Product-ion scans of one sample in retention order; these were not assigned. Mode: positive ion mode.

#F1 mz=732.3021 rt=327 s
97.079	37
133.083	34
137.101	47
140.068	37
177.055	100
178.052	48
197.121	40
204.112	53
237.121	43
245.131	47
246.138	33
271.167	34
273.187	31
282.027	50
294.975	40
298.163	49
302.964	41
321.206	31
341.023	34
347.144	31
371.748	47
373.206	40
393.294	49
415.239	37
425.247	39
429.216	32
430.185	31
510.307	31
561.329	32
586.203	43
677.379	37
693.330	37
711.448	48
712.981	31
729.390	32
729.424	37

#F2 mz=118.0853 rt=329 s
107.519	42
118.088	100

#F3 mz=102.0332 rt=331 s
84.957	37
88.022	100
96.942	18
97.027	48

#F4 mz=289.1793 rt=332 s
119.088	100
149.137	57
151.142	47
152.038	39
155.171	19
184.869	57
203.111	27
220.935	36
234.977	51
240.275	41
247.174	25
261.146	51
271.164	36
271.190	32
272.186	38

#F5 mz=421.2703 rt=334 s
97.063	27
121.037	38
133.085	26
139.047	23
149.064	100
150.007	44
150.066	34
225.154	45
226.214	27
236.983	44
259.161	37
273.220	32
277.247	35
315.170	25
355.093	20
364.186	15
377.029	13
400.123	30
401.090	9
402.229	30
419.084	27
419.246	15
419.279	19
419.360	35
421.272	37

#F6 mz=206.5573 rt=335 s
105.032	100
167.036	28
179.000	20
180.020	16
195.048	34
195.086	23
196.864	15
197.015	26
204.061	53
205.056	26

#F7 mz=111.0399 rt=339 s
87.003	19
90.526	36
92.557	32
98.512	90
98.532	21
98.654	11
98.814	10
99.016	34
99.532	100

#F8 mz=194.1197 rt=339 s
163.034	97
167.070	100
171.956	90

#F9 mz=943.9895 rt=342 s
140.073	24
196.128	43
277.177	37
291.106	28
305.946	24
310.939	31
323.068	39
355.153	26
361.120	32
361.286	26
371.243	45
386.987	27
393.269	44
405.753	33
457.152	35
478.346	26
488.144	34
501.191	22
527.249	44
567.307	35
570.289	36
571.182	25
581.385	23
597.335	23
678.290	26
698.280	23
827.287	48
827.961	27
830.377	37
869.330	27
872.281	41
884.075	27
889.575	42
912.626	32
941.522	24
943.996	100

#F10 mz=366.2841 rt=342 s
76.047	28
82.943	22
85.027	21
98.996	15
110.111	23
125.100	23
163.105	23
177.124	18
185.134	19
193.125	34
197.135	17
215.079	14
217.852	20
220.220	9
237.219	15
257.213	53
258.208	26
259.219	31
260.042	16
260.109	16
263.206	30
306.211	20
312.248	21
331.249	100
332.244	16
333.176	19
333.208	25
333.771	10
334.400	21
335.917	16
336.005	12
337.935	19
347.170	22
347.222	18
351.156	24
351.215	17

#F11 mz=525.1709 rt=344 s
99.091	9
121.068	9
139.080	12
139.110	10
172.092	12
178.166	8
185.086	12
201.135	14
209.156	11
216.996	9
252.127	8
268.105	10
276.067	9
277.138	8
285.087	8
291.242	10
321.298	10
329.168	8
355.296	12
383.273	16
388.228	8
395.904	9
407.277	8
417.242	9
426.257	8
472.348	11
473.369	8
492.176	9
506.345	9
507.151	8
509.297	8
513.253	10
519.867	9
522.359	10
523.328	20
525.174	100

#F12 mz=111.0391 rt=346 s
79.024	37
90.522	32
96.510	40
98.512	100
99.013	37
99.529	10

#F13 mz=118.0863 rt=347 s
99.988	41
118.085	100

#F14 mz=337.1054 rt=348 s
95.047	42
151.095	17
181.161	30
191.061	44
250.133	38
255.224	38
275.198	38
276.126	11
279.197	46
292.131	49
293.209	36
297.103	41
301.257	41
308.979	38
311.946	31
335.185	41
335.229	41
335.300	43
337.110	100

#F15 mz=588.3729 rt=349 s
95.084	43
109.104	52
121.101	47
125.093	41
139.054	51
143.106	45
155.015	44
168.089	39
177.114	51
178.083	46
203.128	54
212.136	38
215.108	47
243.152	45
268.163	41
277.138	45
292.196	42
305.172	41
307.217	39
309.213	43
327.179	43
365.241	39
397.214	45
400.071	48
415.129	44
415.248	50
429.253	49
429.295	47
431.286	42
452.653	51
454.245	59
472.841	39
565.259	41
571.339	38
585.404	57
588.379	100

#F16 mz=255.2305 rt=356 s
99.119	84
125.095	100
135.120	66
137.134	85
149.127	66
181.155	61
182.166	85
183.176	66
185.153	57
219.124	73
221.180	55
237.179	63
237.221	52
239.155	85

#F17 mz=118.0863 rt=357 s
82.015	12
118.087	100

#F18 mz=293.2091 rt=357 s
95.082	24
112.083	29
119.090	31
123.115	27
125.131	28
151.110	28
173.160	12
183.171	56
184.183	19
196.095	14
221.121	11
251.241	19
253.218	20
257.212	41
258.211	19
275.213	21
276.195	18
293.208	100

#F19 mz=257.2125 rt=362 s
104.007	55
133.088	25
151.107	55
163.072	32
220.214	100
221.189	72
224.141	48
235.135	71
239.146	84

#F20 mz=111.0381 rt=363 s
88.039	12
96.011	100
97.032	77
100.133	16

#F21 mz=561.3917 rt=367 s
102.070	72
112.074	79
130.098	79
151.107	65
159.071	83
163.118	64
167.108	77
171.097	87
191.105	59
193.117	69
227.130	64
259.123	56
261.258	57
263.070	71
264.203	76
285.177	63
295.143	72
309.164	59
310.231	100
345.246	67
355.280	83
356.300	64
359.216	81
366.139	56
373.294	64
378.265	61
389.262	81
391.210	61
470.126	79
504.293	65
525.378	69
526.369	72
526.401	69
545.373	63
554.712	71
559.357	72

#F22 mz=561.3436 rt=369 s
125.097	69
143.108	74
153.088	74
189.123	64
195.111	68
202.126	80
213.118	80
219.130	73
221.153	64
222.142	77
227.144	90
245.139	100
246.150	62
263.157	67
271.160	69
289.199	69
290.218	70
292.199	68
295.238	58
320.849	75
329.272	64
337.197	70
347.229	62
365.127	70
369.172	65
373.309	75
374.289	70
403.282	58
419.177	67
421.275	63
440.132	65
480.100	63
481.259	64
506.348	67
542.373	68
559.363	63

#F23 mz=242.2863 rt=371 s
106.120	3
209.087	26
242.287	100

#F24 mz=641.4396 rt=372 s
133.085	33
151.156	31
155.139	24
165.089	25
173.097	23
184.129	37
187.147	27
203.182	26
209.095	27
227.130	36
227.196	24
241.156	27
271.141	29
281.186	38
317.199	30
319.228	24
321.038	25
333.139	28
337.113	25
371.162	27
372.185	27
407.273	23
421.264	23
435.246	24
435.322	48
445.257	26
599.105	28
605.332	38
605.412	52
606.425	23
607.356	24
623.426	100
623.899	25
624.431	36
625.428	24
641.447	27

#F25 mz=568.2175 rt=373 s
81.072	10
94.049	9
105.034	8
121.101	7
125.095	8
149.060	100
149.105	10
150.061	14
151.066	9
162.999	7
189.129	7
193.087	71
194.089	16
195.061	9
207.171	9
236.206	7
239.136	9
281.150	7
341.100	50
341.141	8
342.102	24
343.115	9
343.177	8
346.863	7
353.858	7
359.103	9
381.240	7
385.132	23
446.092	8
454.338	8
477.282	9
538.437	7
547.362	8
551.203	10
552.191	9
565.301	7

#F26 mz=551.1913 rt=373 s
90.975	47
109.104	42
115.959	30
139.035	26
147.112	28
148.090	39
149.059	100
179.106	47
186.123	38
191.114	48
193.088	69
193.114	32
214.107	27
295.231	31
301.205	30
310.694	44
385.143	27
399.213	26
401.245	28
414.137	28
427.123	32
435.238	27
451.774	41
457.279	26
465.113	27
468.390	27
473.757	26
492.259	28
501.316	27
502.830	37
505.312	32
532.971	31
536.994	35
548.359	32
548.451	28
549.335	30

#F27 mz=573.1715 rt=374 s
121.062	45
147.119	17
177.127	21
203.105	16
208.969	15
220.938	18
234.121	28
236.093	16
241.068	16
277.147	16
277.212	46
305.133	20
309.248	16
311.104	20
329.167	16
337.110	22
342.103	20
372.262	25
374.216	16
381.085	16
386.084	23
396.901	18
411.214	18
421.251	16
432.766	20
440.262	22
451.242	16
458.266	22
495.254	19
503.276	19
535.125	16
537.335	20
541.393	18
559.369	17
570.363	16
573.170	100

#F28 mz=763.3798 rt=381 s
89.062	52
119.082	47
133.085	100
161.116	49
163.085	53
185.134	44
199.091	54
215.103	56
227.139	50
229.145	47
229.193	47
239.090	59
255.224	50
283.180	46
291.232	56
293.210	42
324.890	45
366.147	48
374.894	61
387.238	41
389.262	46
395.279	46
405.237	59
421.226	53
423.315	48
449.264	44
476.132	51
505.804	41
611.302	45
611.366	46
613.186	42
672.349	51
695.614	58
714.469	43
726.485	47
744.242	73

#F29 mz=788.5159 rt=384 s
117.092	29
131.070	41
133.087	49
147.083	41
157.081	32
163.075	32
163.108	28
173.092	30
188.108	29
189.085	32
191.100	29
192.110	34
205.121	29
209.115	36
261.184	36
271.258	42
276.106	28
277.181	28
289.186	39
291.035	34
309.196	36
317.153	30
327.208	29
329.193	28
331.241	33
393.261	31
476.257	28
487.226	54
589.297	32
613.348	29
616.384	32
657.376	29
733.515	31
754.445	29
786.943	29
788.515	100

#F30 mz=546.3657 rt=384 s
89.059	34
90.061	39
133.085	54
161.121	61
177.111	52
179.101	38
221.141	39
233.225	32
243.152	32
247.198	34
247.218	41
248.219	44
250.158	36
254.136	34
276.053	43
292.845	47
311.208	35
327.194	41
329.208	31
331.234	31
364.186	32
371.215	36
379.244	37
385.338	31
396.774	33
418.787	31
445.244	37
451.366	100
468.387	92
469.386	56
498.986	35
529.520	48
541.365	31
542.643	37
543.004	42
543.333	47

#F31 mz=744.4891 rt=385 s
119.086	16
121.064	19
121.123	17
124.079	14
133.086	18
168.112	17
175.098	19
177.111	28
196.143	15
207.071	14
221.144	17
233.134	20
273.230	14
283.160	14
286.683	14
289.244	14
291.237	21
317.702	16
336.267	14
357.266	16
410.972	14
446.227	14
451.225	34
550.483	14
631.370	18
663.456	21
664.476	17
690.590	16
713.962	15
723.498	15
733.925	15
735.981	14
736.477	21
738.472	16
739.472	16
744.488	100

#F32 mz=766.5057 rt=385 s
89.057	18
102.029	20
121.068	19
124.079	19
130.080	21
132.076	19
133.089	48
165.110	16
177.112	20
179.109	19
190.117	23
202.944	17
219.101	17
239.149	22
246.996	20
247.204	36
291.234	26
305.196	19
317.255	22
337.329	17
343.215	17
355.187	19
374.767	20
415.097	26
467.206	33
467.311	17
470.354	17
471.338	16
495.263	17
610.417	21
646.459	28
727.981	17
758.497	22
759.488	19
763.448	17
766.502	100

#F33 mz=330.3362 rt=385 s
91.055	36
95.018	39
97.050	40
127.091	31
149.021	31
149.060	64
150.026	42
155.043	13
175.133	24
185.124	28
205.082	77
207.214	36
223.112	26
240.143	21
265.216	29
268.307	20
273.191	20
282.318	39
282.344	14
290.066	18
294.317	31
295.290	26
311.255	25
311.318	18
312.329	100
313.130	39
313.327	19
315.343	28

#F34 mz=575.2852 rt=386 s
101.070	11
107.087	11
138.850	14
146.091	21
186.096	16
193.114	16
199.127	15
203.976	11
209.115	11
219.104	12
239.082	19
245.032	13
283.254	13
287.151	12
291.069	10
293.176	13
295.163	21
301.156	12
302.206	14
337.201	14
351.186	12
355.226	13
387.226	10
423.172	13
438.983	16
455.335	13
456.332	10
473.338	20
503.950	16
551.136	12
557.356	12
568.819	14
572.029	18
572.356	13
573.327	12
575.285	100

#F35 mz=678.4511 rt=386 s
85.100	11
87.044	12
102.068	28
115.077	11
121.063	15
121.084	12
130.060	11
133.087	15
134.085	18
142.095	13
147.078	12
155.179	14
177.112	23
185.132	12
188.103	19
197.007	17
209.147	14
243.134	13
247.208	15
273.226	14
288.707	15
355.225	15
371.227	12
375.233	15
395.176	12
437.265	13
555.397	12
557.414	12
570.257	13
579.434	15
607.396	11
659.407	12
669.941	19
670.012	12
670.444	12
678.452	100

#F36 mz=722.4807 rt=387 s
117.092	30
121.064	27
122.063	30
133.084	51
159.119	28
165.094	30
177.117	26
183.136	32
193.128	27
203.097	27
247.208	30
252.876	27
258.138	33
273.181	35
283.261	32
291.232	56
371.158	27
395.765	39
395.912	32
420.176	27
424.187	32
467.238	28
495.268	25
537.750	35
563.267	26
613.291	29
621.449	26
661.390	31
685.449	25
710.436	30
714.467	25
714.977	30
720.331	28
720.427	32
720.467	25
722.471	100

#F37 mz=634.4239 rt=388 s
88.047	20
98.104	20
125.131	25
133.087	35
134.090	20
137.057	23
155.095	20
163.078	19
166.092	21
168.104	22
177.112	20
199.125	21
247.210	46
252.165	20
274.174	23
290.683	22
292.244	19
309.207	24
352.748	23
371.223	27
374.755	26
377.249	26
377.763	20
513.370	39
514.376	40
521.401	27
539.414	53
553.458	25
556.443	100
557.476	25
562.844	22
563.352	23
625.916	71
626.420	46
631.370	23
632.524	21

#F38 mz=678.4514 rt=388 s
113.062	46
117.098	39
133.081	52
145.072	42
158.958	36
160.051	29
177.111	30
191.130	42
219.219	42
223.134	29
223.160	30
234.755	38
248.213	33
293.174	31
328.227	39
330.731	37
335.256	37
343.211	37
351.216	29
371.227	29
383.266	30
397.123	33
402.170	31
475.344	34
557.391	100
573.427	39
581.347	35
600.470	77
606.857	33
619.296	31
624.451	34
643.148	31
659.412	29
669.943	40
670.451	39
678.458	58

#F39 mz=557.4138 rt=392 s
77.063	35
89.060	35
101.096	28
113.066	28
115.076	52
115.111	32
117.091	31
133.108	45
149.098	34
171.112	33
173.156	100
174.124	36
186.123	29
187.150	29
200.977	39
227.125	41
241.175	29
243.159	35
250.174	38
252.173	36
270.191	31
278.705	33
291.120	27
292.227	33
301.264	32
319.178	27
341.765	42
390.256	28
397.265	54
407.181	33
500.364	28
505.343	28
510.338	27
539.374	39
551.384	32
552.378	35

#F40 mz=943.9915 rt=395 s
89.057	23
133.081	26
210.146	38
226.097	26
265.196	31
289.142	25
295.211	22
307.120	21
317.097	27
325.334	27
333.172	19
386.346	23
421.345	21
427.388	21
430.243	21
431.150	21
449.369	21
450.376	23
490.334	21
531.379	21
535.277	28
562.328	22
595.820	21
605.398	24
631.869	26
681.452	21
704.102	27
706.140	27
723.985	23
747.396	20
803.604	22
829.484	23
861.337	27
932.534	25
940.577	25
943.991	100

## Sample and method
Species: Homo sapiens
MS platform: maXis
Study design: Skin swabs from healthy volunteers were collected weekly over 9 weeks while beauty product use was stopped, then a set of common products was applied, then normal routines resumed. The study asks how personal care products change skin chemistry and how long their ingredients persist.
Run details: method: C18 positive ESI, maXis Q-TOF; time: week 5.5; treatment: common beauty products applied; material: skin swab, Arm; clinical group: healthy
Data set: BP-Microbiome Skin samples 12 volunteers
